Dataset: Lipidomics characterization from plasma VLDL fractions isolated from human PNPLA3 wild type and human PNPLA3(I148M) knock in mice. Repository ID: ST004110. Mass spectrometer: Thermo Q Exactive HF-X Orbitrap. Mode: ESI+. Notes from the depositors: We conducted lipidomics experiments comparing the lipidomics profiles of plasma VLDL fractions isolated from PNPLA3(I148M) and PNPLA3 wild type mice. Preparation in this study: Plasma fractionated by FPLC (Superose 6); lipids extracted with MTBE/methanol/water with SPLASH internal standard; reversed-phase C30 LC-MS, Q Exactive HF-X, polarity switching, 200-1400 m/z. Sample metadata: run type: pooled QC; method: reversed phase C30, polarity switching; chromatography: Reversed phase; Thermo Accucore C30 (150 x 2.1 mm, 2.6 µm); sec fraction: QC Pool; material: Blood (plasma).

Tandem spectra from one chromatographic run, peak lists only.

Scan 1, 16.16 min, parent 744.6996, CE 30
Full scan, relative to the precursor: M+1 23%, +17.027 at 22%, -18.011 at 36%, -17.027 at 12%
59.0610:100 60.0815:28 77.9672:14 84.9331:10 97.9636:11 100.9167:11 105.0701:28 184.0732:29 214.2639:16 214.2740:20 298.9803:14 320.8790:13 331.7045:14 384.3242:79 386.3414:90 475.2023:12 637.8782:15 699.6525:17

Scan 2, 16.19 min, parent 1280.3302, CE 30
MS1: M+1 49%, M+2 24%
91.0577:28 115.8825:9 149.0448:26 167.0551:36 218.1756:9 225.0426:18 239.0948:10 265.2399:8 268.9773:15 281.0517:15 285.0089:98 286.0087:19 287.0079:15 299.0608:85 300.0620:19 341.0186:16 355.0692:83 356.0702:41 357.0674:17 359.0279:100 360.0278:34 361.0253:26 489.9586:12 497.5865:10 516.1075:11 530.2548:9 701.7042:23 791.5521:10

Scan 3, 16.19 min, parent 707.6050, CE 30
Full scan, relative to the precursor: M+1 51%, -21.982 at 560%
69.0455:2 176.0023:2 205.8250:2 209.8266:2 210.2398:2 233.8132:2 346.2394:2 433.4757:2 468.9815:2 707.6040:100

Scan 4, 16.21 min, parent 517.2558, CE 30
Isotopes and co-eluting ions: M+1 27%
132.0859:18 156.9482:16 188.1122:16 214.2706:23 285.1415:17 461.4446:20 472.0491:20 517.2535:100

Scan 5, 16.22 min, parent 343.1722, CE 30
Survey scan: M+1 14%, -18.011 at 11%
59.9832:9 65.8962:9 96.0548:14 105.0336:50 153.0902:10 161.9167:12 163.0748:100 169.9852:10 178.1734:9 233.2319:14 241.0675:26 256.7195:10 270.2328:9 275.7800:11 283.1146:22 301.0579:10 301.1248:23 343.1719:44

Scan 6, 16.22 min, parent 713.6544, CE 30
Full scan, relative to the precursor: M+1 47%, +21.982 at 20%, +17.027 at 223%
53.8973:14 59.8936:14 103.0742:14 105.0700:43 118.1088:12 212.8991:14 261.8275:14 311.0163:14 384.3247:58 386.3410:33 414.3731:100 596.3820:17

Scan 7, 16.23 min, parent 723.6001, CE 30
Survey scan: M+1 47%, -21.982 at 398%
59.0610:2 83.0607:2 179.7954:1 210.9013:8 210.9136:2 272.0568:1 317.3466:1 475.4825:1 495.2644:3 599.2330:1 723.5992:100

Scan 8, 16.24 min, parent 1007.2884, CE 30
70.9588:11 96.8727:10 152.8656:10 161.8203:10 233.1103:13 331.8379:11 348.1114:11 386.1363:10 609.4363:13 639.9671:11 702.2627:16 702.3435:12 705.5871:32 706.5930:100 707.5947:14 781.5577:12

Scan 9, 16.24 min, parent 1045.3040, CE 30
83.0608:100

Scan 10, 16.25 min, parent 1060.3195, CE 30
89.9071:3 90.0686:3 97.0763:100 98.0795:7 109.9292:4 125.8443:3 185.8425:4 201.2039:3 209.1328:3 210.2156:4 279.8845:3 306.1313:4 362.7965:4 452.3639:4 606.9224:3 702.1644:4 702.2223:5 873.3984:4

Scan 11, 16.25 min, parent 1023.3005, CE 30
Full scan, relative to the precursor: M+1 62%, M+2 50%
73.0474:100 76.0309:40 80.8897:33 80.9754:41 89.9548:34 91.0577:59 143.9529:37 149.0444:38 167.0553:94 175.2236:36 196.2435:36 211.1936:33 272.0475:34 285.0105:53 299.0605:69 359.0266:80 359.8944:34 404.0178:40 422.1182:38 448.6579:35 702.2520:53

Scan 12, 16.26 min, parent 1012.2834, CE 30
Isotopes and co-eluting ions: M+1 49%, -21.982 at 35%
104.0297:28 131.0856:34 155.1934:37 222.0115:30 222.2647:29 351.2281:30 357.7136:30 384.3253:100 401.3517:61 412.0884:32 485.8247:29 530.0984:32 557.0009:29 639.8458:30 701.9260:40 702.0056:32 914.6422:38
